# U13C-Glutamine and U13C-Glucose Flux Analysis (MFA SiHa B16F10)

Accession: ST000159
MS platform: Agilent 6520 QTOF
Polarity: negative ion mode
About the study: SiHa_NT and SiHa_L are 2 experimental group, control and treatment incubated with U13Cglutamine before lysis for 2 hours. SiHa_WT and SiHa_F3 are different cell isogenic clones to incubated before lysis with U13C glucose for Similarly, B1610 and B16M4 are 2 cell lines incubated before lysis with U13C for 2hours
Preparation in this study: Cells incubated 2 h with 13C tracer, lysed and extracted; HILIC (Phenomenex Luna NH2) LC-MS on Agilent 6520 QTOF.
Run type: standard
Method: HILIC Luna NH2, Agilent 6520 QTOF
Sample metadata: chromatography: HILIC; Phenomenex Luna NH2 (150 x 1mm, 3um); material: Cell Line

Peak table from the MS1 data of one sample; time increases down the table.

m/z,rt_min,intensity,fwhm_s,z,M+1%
674.792,25.40,1.2e3,32,-,-
198.954,25.40,1.0e3,68,-,-
265.002,25.40,1.0e3,15,-,-
381.907,25.40,9.1e2,13,-,-
275.881,25.43,1.6e3,37,-,-
491.798,25.43,1.2e3,7,-,-
276.930,25.43,1.1e3,25,-,-
865.743,25.43,8.2e2,21,-,-
374.863,25.45,7.5e2,9,-,-
355.856,25.45,7.4e2,27,-,-
150.936,25.46,1.2e3,103,-,-
253.021,25.50,1.7e3,200,-,-
786.759,25.50,1.3e3,274,-,-
340.896,25.50,1.2e3,36,-,-
208.071,25.51,1.3e3,81,-,-
196.993,25.51,8.0e2,17,-,-
314.877,25.53,1.2e3,14,-,-
312.988,25.53,1.1e3,9,-,-
428.840,25.53,8.6e2,13,-,-
195.034,25.55,1.0e3,23,-,-
193.056,25.55,9.1e2,62,-,-
216.914,25.55,7.3e2,32,-,-
275.883,25.56,1.6e3,8,-,-
319.887,25.56,1.3e3,24,-,-
516.826,25.56,1.3e3,16,-,-
698.763,25.56,1.2e3,139,-,-
562.831,25.56,8.3e2,23,-,-
330.999,25.58,9.7e2,21,-,-
175.957,25.58,8.5e2,10,-,-
120.037,25.58,8.1e2,36,-,-
611.790,25.58,7.7e2,50,-,-
432.260,25.58,7.6e2,7,-,-
350.862,25.60,1.8e3,41,-,-
134.973,25.60,1.3e3,135,-,-
839.744,25.60,1.1e3,123,-,-
285.095,25.60,1.0e3,12,-,-
674.787,25.60,9.9e2,12,-,-
157.124,25.60,9.7e2,69,-,-
177.040,25.61,1.4e3,43,-,-
514.947,25.61,1.1e3,65,-,-
270.885,25.61,8.7e2,27,-,-
332.883,25.63,1.1e3,26,-,-
648.815,25.65,8.0e2,17,-,-
865.738,25.65,7.9e2,71,-,-
623.826,25.66,1.2e3,21,-,-
812.742,25.66,9.0e2,8,-,-
168.964,25.68,1.2e3,87,-,-
210.921,25.68,8.1e2,25,-,-
350.865,25.70,1.5e3,5,-,-
516.818,25.71,1.3e3,5,-,-
317.893,25.71,1.2e3,6,-,-
340.896,25.71,1.2e3,15,-,-
624.817,25.73,9.2e2,39,-,-
702.800,25.75,7.5e2,25,-,-
475.301,25.75,7.2e2,21,-,-
314.883,25.76,1.2e3,8,-,-
786.763,25.78,7.5e2,9,-,-
285.051,25.80,1.4e3,7,-,-
254.953,25.80,1.0e3,35,-,-
882.745,25.80,8.0e2,64,-,-
838.744,25.81,1.6e3,298,-,-
254.958,25.81,1.2e3,21,-,-
778.774,25.81,9.7e2,42,-,-
582.811,25.81,7.5e2,29,-,-
699.801,25.83,1.2e3,11,-,-
143.109,25.83,8.1e2,46,-,-
733.767,25.85,1.0e3,65,-,-
794.738,25.85,7.6e2,55,-,-
356.994,25.86,1.3e3,116,-,-
275.879,25.86,1.3e3,7,-,-
330.995,25.86,9.7e2,7,-,-
438.886,25.86,9.1e2,35,-,-
942.715,25.86,8.5e2,111,-,-
659.791,25.86,7.6e2,28,-,-
728.784,25.86,7.4e2,17,-,-
174.058,25.88,1.7e3,8,-,-
444.957,25.88,7.2e2,25,-,-
199.001,25.90,1.1e3,8,-,-
1041.046,25.90,1.0e3,9,-,-
736.768,25.90,9.6e2,25,-,-
175.958,25.90,8.6e2,29,-,-
673.776,25.90,8.3e2,9,-,-
216.915,25.90,7.4e2,11,-,-
699.795,25.91,1.5e3,52,-,-
233.045,25.91,1.3e3,12,-,-
98.953,25.93,1.4e3,88,-,-
726.788,25.93,1.2e3,114,-,-
392.851,25.95,8.7e2,39,-,-
152.932,25.98,8.1e2,60,-,-
803.770,25.98,7.3e2,45,-,-
276.881,26.00,1.4e3,108,-,-
698.763,26.00,1.1e3,47,-,-
437.968,26.00,7.9e2,20,-,-
356.994,26.01,1.5e3,32,-,-
672.754,26.01,1.5e3,115,-,-
705.992,26.03,1.6e3,111,-,-
812.747,26.03,1.4e3,65,-,-
120.036,26.03,9.6e2,19,-,-
632.792,26.03,7.3e2,31,-,-
361.189,26.05,8.9e2,21,-,-
555.815,26.05,7.5e2,76,-,-
701.797,26.06,1.3e3,130,-,-
561.809,26.06,1.0e3,19,-,-
432.265,26.06,8.1e2,49,-,-
175.957,26.08,9.7e2,24,-,-
582.815,26.08,9.3e2,51,-,-
562.830,26.08,8.9e2,8,-,-
443.865,26.08,7.4e2,10,-,-
152.930,26.10,9.4e2,19,-,-
538.806,26.10,9.2e2,80,-,-
709.773,26.10,7.7e2,31,-,-
254.957,26.11,1.3e3,20,-,-
593.779,26.11,1.2e3,233,-,-
381.905,26.11,9.5e2,77,-,-
332.883,26.11,9.2e2,7,-,-
350.863,26.13,1.7e3,26,-,-
521.846,26.13,1.1e3,59,-,-
192.907,26.13,1.1e3,10,-,-
428.839,26.13,1.0e3,57,-,-
691.974,26.13,9.4e2,87,-,-
362.898,26.13,8.2e2,38,-,-
460.828,26.13,7.2e2,56,-,-
354.954,26.16,9.0e2,73,-,-
286.915,26.16,8.7e2,14,-,-
235.921,26.16,8.4e2,26,-,-
417.877,26.18,8.2e2,6,-,-
296.883,26.18,8.0e2,7,-,-
191.021,26.18,7.9e2,55,-,-
673.766,26.20,9.3e2,17,-,-
641.790,26.20,7.2e2,7,-,-
598.820,26.21,1.3e3,42,-,-
270.885,26.21,8.5e2,53,-,-
444.958,26.21,7.4e2,11,-,-
806.763,26.21,7.3e2,76,-,-
195.911,26.23,1.7e3,5,-,-
864.738,26.23,1.3e3,52,-,-
255.233,26.23,1.1e3,91,-,-
210.921,26.23,8.6e2,10,-,-
199.000,26.23,8.0e2,9,-,-
438.886,26.23,7.7e2,12,-,-
628.747,26.23,7.7e2,111,-,-
508.812,26.25,8.1e2,32,-,-
444.951,26.25,7.5e2,13,-,-
623.822,26.26,1.2e3,50,-,-
350.868,26.28,1.5e3,6,-,-
340.900,26.28,1.2e3,31,-,-
684.787,26.28,1.2e3,66,-,-
717.761,26.30,1.0e3,132,-,-
176.979,26.30,8.7e2,9,-,-
157.125,26.30,8.1e2,30,-,-
437.973,26.30,7.9e2,10,-,-
330.994,26.30,7.5e2,7,-,-
630.795,26.31,1.6e3,179,-,-
192.911,26.31,1.2e3,43,-,-
417.872,26.31,8.9e2,29,-,-
866.736,26.31,7.4e2,65,-,-
434.971,26.33,1.2e3,205,-,-
562.834,26.33,8.3e2,5,-,-
516.802,26.35,1.6e3,14,-,-
733.768,26.36,9.9e2,30,-,-
702.797,26.36,7.8e2,25,1,50
340.895,26.38,1.1e3,7,-,-
330.998,26.38,8.3e2,42,-,-
345.014,26.40,1.0e3,16,-,-
254.956,26.40,9.8e2,14,-,-
659.788,26.40,9.6e2,56,-,-
576.821,26.40,9.6e2,61,-,-
727.788,26.40,9.0e2,26,-,-
354.958,26.40,7.9e2,11,-,-
603.812,26.40,7.9e2,33,-,-
484.876,26.40,7.3e2,25,-,-
708.774,26.41,1.2e3,122,1,60
275.110,26.41,1.1e3,7,-,-
863.742,26.41,9.4e2,44,-,-
350.860,26.43,1.7e3,7,-,-
317.892,26.43,1.4e3,51,-,-
177.039,26.43,1.2e3,10,-,-
699.788,26.45,1.2e3,11,-,-
621.819,26.45,1.2e3,11,-,-
674.788,26.45,1.2e3,46,-,-
654.754,26.45,8.7e2,18,-,-
198.953,26.45,8.4e2,33,-,-
555.817,26.45,8.1e2,27,-,-
611.790,26.45,8.0e2,52,-,-
916.727,26.45,7.3e2,12,-,-
138.936,26.46,1.7e3,17,-,-
285.099,26.46,1.2e3,52,-,-
690.764,26.46,1.1e3,118,-,-
543.848,26.46,7.9e2,50,-,-
478.842,26.48,1.7e3,10,-,-
597.820,26.48,1.5e3,34,-,-
177.042,26.48,1.2e3,22,-,-
216.918,26.48,7.8e2,13,-,-
761.766,26.50,1.6e3,55,-,-
613.786,26.51,1.6e3,179,-,-
314.882,26.51,1.4e3,14,-,-
319.889,26.51,1.3e3,64,-,-
641.782,26.51,7.6e2,33,-,-
736.767,26.53,1.2e3,36,-,-
787.761,26.53,7.3e2,11,-,-
276.879,26.55,1.5e3,15,-,-
273.882,26.55,1.4e3,9,-,-
320.886,26.55,1.1e3,86,-,-
350.911,26.55,9.7e2,29,-,-
544.850,26.55,9.0e2,16,-,-
340.980,26.55,7.4e2,9,-,-
317.893,26.56,1.5e3,17,-,-
293.045,26.56,8.4e2,36,-,-
350.108,26.56,7.9e2,35,-,-
438.963,26.56,7.5e2,18,-,-
516.801,26.58,1.6e3,4,-,-
233.046,26.58,1.3e3,7,-,-
559.810,26.58,1.2e3,39,-,-
516.848,26.58,1.1e3,6,-,-
374.856,26.58,9.7e2,18,-,-
192.069,26.60,1.0e3,15,-,-
778.773,26.60,8.3e2,30,1,73
654.764,26.60,7.8e2,9,-,-
354.955,26.61,7.7e2,17,-,-
611.786,26.63,7.9e2,7,-,-
255.237,26.65,8.5e2,10,-,-
235.920,26.65,7.8e2,13,-,-
698.756,26.66,1.1e3,29,-,-
332.886,26.66,1.0e3,39,-,-
175.956,26.66,8.7e2,28,-,-
198.998,26.66,7.4e2,27,-,-
516.817,26.68,1.4e3,8,-,-
362.899,26.68,9.0e2,12,-,-
345.017,26.68,8.2e2,8,-,-
215.914,26.68,7.9e2,11,-,-
288.915,26.68,7.7e2,15,-,-
331.001,26.70,1.1e3,19,-,-
735.768,26.70,1.1e3,14,-,-
193.056,26.70,1.0e3,50,-,-
475.293,26.70,1.0e3,9,-,-
674.783,26.70,8.7e2,11,-,-
256.959,26.70,7.4e2,13,-,-
350.862,26.71,1.6e3,16,-,-
195.036,26.71,1.2e3,8,-,-
277.121,26.71,8.9e2,24,-,-
674.796,26.71,8.4e2,12,-,-
423.272,26.73,8.9e2,18,-,-
561.806,26.73,8.0e2,7,-,-
363.205,26.73,7.6e2,12,-,-
448.987,26.73,7.6e2,23,-,-
514.946,26.75,1.3e3,65,-,-
192.909,26.75,1.1e3,31,-,-
265.003,26.75,9.5e2,20,-,-
192.068,26.75,9.2e2,5,-,-
538.809,26.75,7.9e2,13,-,-
361.189,26.76,1.0e3,23,-,-
598.816,26.76,9.9e2,16,-,-
562.822,26.76,7.8e2,9,-,-
350.114,26.76,7.6e2,27,-,-
550.769,26.78,1.8e3,139,-,-
195.032,26.80,1.5e3,59,-,-
340.895,26.80,1.0e3,13,-,-
508.812,26.80,8.0e2,35,-,-
176.977,26.80,8.0e2,9,-,-
276.881,26.81,1.6e3,39,-,-
489.292,26.81,1.2e3,10,-,-
334.145,26.81,1.0e3,64,-,-
492.802,26.83,1.4e3,63,-,-
434.970,26.83,1.4e3,35,-,-
393.152,26.83,1.0e3,20,-,-
210.927,26.83,9.4e2,13,-,-
477.290,26.83,9.1e2,9,-,-
625.344,26.83,8.3e2,11,-,-
377.188,26.83,8.1e2,10,-,-
431.835,26.85,1.8e3,198,-,-
491.803,26.85,1.4e3,94,-,-
295.889,26.85,1.4e3,77,-,-
635.356,26.85,9.4e2,9,-,-
474.277,26.85,7.9e2,7,-,-
567.309,26.85,7.5e2,6,-,-
138.936,26.86,1.7e3,64,-,-
196.993,26.86,1.1e3,15,-,-
649.367,26.86,1.0e3,7,-,-
478.273,26.86,8.0e2,8,-,-
672.748,26.86,7.8e2,6,-,-
651.359,26.88,1.1e3,22,-,-
288.913,26.88,1.1e3,10,-,-
417.263,26.88,8.8e2,9,-,-
621.346,26.88,7.8e2,10,-,-
261.130,26.90,1.2e3,9,-,-
703.371,26.90,8.8e2,9,-,-
564.326,26.90,7.5e2,14,-,-
488.294,26.90,7.3e2,5,-,-
607.374,26.91,1.7e3,11,-,-
476.302,26.91,1.2e3,17,-,-
175.957,26.91,1.0e3,28,-,-
490.291,26.91,8.5e2,15,-,-
622.332,26.91,8.4e2,9,-,-
630.323,26.91,8.0e2,11,-,-
658.356,26.93,8.8e2,15,-,-
533.311,26.93,7.9e2,12,-,-
553.324,26.93,7.6e2,7,-,-
626.341,26.95,1.1e3,16,-,-
277.123,26.95,1.1e3,13,-,-
390.964,26.95,1.1e3,42,-,-
446.270,26.95,1.0e3,8,-,-
363.203,26.95,8.4e2,14,-,-
624.340,26.95,7.3e2,18,-,-
531.293,26.95,7.2e2,12,-,-
574.309,26.96,1.1e3,20,-,-
565.326,26.96,9.5e2,10,-,-
647.360,26.96,8.7e2,13,-,-
725.397,26.96,8.1e2,23,-,-
501.286,26.96,7.5e2,12,-,-
150.935,26.98,1.3e3,39,-,-
659.357,26.98,1.3e3,5,-,-
168.964,26.98,1.2e3,45,-,-
682.365,26.98,1.1e3,26,-,-
689.371,26.98,1.1e3,13,-,-
539.310,26.98,9.7e2,17,-,-
684.363,26.98,9.7e2,17,-,-
642.344,26.98,9.2e2,17,-,-
511.292,26.98,8.6e2,15,-,-
548.306,26.98,8.3e2,14,-,-
692.377,26.98,8.2e2,18,-,-
517.306,26.98,8.0e2,15,-,-
702.373,26.98,7.8e2,13,-,-
523.289,26.98,7.6e2,7,-,-
463.270,27.00,1.5e3,18,-,-
715.387,27.00,1.0e3,11,-,-
665.361,27.00,9.9e2,13,-,-
601.322,27.00,9.9e2,12,-,-
639.350,27.00,9.3e2,9,-,-
731.391,27.00,8.1e2,10,-,-
663.371,27.00,7.9e2,18,-,-
283.264,27.00,7.5e2,24,-,-
617.348,27.01,1.7e3,14,-,-
423.274,27.01,1.6e3,15,-,-
460.293,27.01,1.4e3,12,-,-
631.344,27.01,1.1e3,14,1,59
700.382,27.01,1.0e3,13,-,-
523.299,27.01,9.9e2,18,-,-
766.411,27.01,9.2e2,11,-,-
695.376,27.01,8.5e2,12,-,-
490.301,27.01,8.4e2,8,-,-
217.100,27.01,8.2e2,7,-,-
533.317,27.01,8.0e2,16,-,-
268.155,27.03,1.6e3,32,-,-
434.285,27.03,1.6e3,21,-,-
345.011,27.03,1.3e3,18,-,-
675.375,27.03,1.2e3,28,-,-
623.362,27.03,1.2e3,48,-,-
474.286,27.03,1.2e3,10,-,-
495.297,27.03,1.1e3,13,-,-
687.372,27.03,9.6e2,20,-,-
670.362,27.03,9.3e2,14,-,-
590.325,27.03,9.3e2,14,-,-
683.362,27.03,9.0e2,16,-,-
765.410,27.03,8.7e2,15,-,-
703.385,27.03,8.6e2,28,-,-
318.151,27.05,1.3e3,34,-,-
625.356,27.05,1.3e3,22,-,-
635.365,27.05,1.2e3,37,-,-
446.275,27.05,1.2e3,23,-,-
619.352,27.05,1.1e3,27,-,-
657.351,27.05,1.0e3,17,-,-
487.282,27.05,1.0e3,27,-,-
600.315,27.05,8.9e2,9,-,-
622.349,27.05,7.9e2,13,-,-
757.405,27.05,7.7e2,11,-,-
521.304,27.05,7.7e2,18,-,-
603.328,27.05,7.5e2,39,-,-
801.430,27.05,7.3e2,13,-,-
465.282,27.06,1.1e3,26,-,-
661.358,27.06,1.0e3,22,-,-
636.353,27.06,9.5e2,15,-,-
656.352,27.06,9.2e2,27,-,-
653.351,27.06,9.1e2,19,-,-
703.373,27.06,8.9e2,10,-,-
602.324,27.06,8.9e2,9,-,-
516.316,27.06,8.8e2,12,-,-
272.187,27.06,8.6e2,9,-,-
210.924,27.06,8.0e2,7,-,-
660.361,27.06,7.7e2,24,-,-
407.266,27.06,7.7e2,14,-,-
740.395,27.06,7.6e2,7,-,-
591.340,27.08,1.4e3,10,-,-
592.331,27.08,1.2e3,25,-,-
657.360,27.08,1.1e3,30,-,-
548.295,27.08,1.0e3,19,-,-
633.361,27.08,1.0e3,50,-,-
693.376,27.08,9.3e2,18,-,-
564.338,27.08,9.2e2,11,-,-
671.366,27.08,9.0e2,18,-,-
755.429,27.08,8.4e2,13,-,-
634.350,27.08,8.3e2,20,-,-
758.414,27.08,8.2e2,22,-,-
785.413,27.08,7.8e2,12,-,-
652.359,27.08,7.8e2,21,-,-
733.382,27.08,7.7e2,31,-,-
517.317,27.08,7.5e2,13,-,-
549.307,27.08,7.3e2,23,-,-
608.371,27.10,1.4e3,24,-,-
235.113,27.10,1.3e3,40,-,-
715.378,27.10,1.2e3,32,-,-
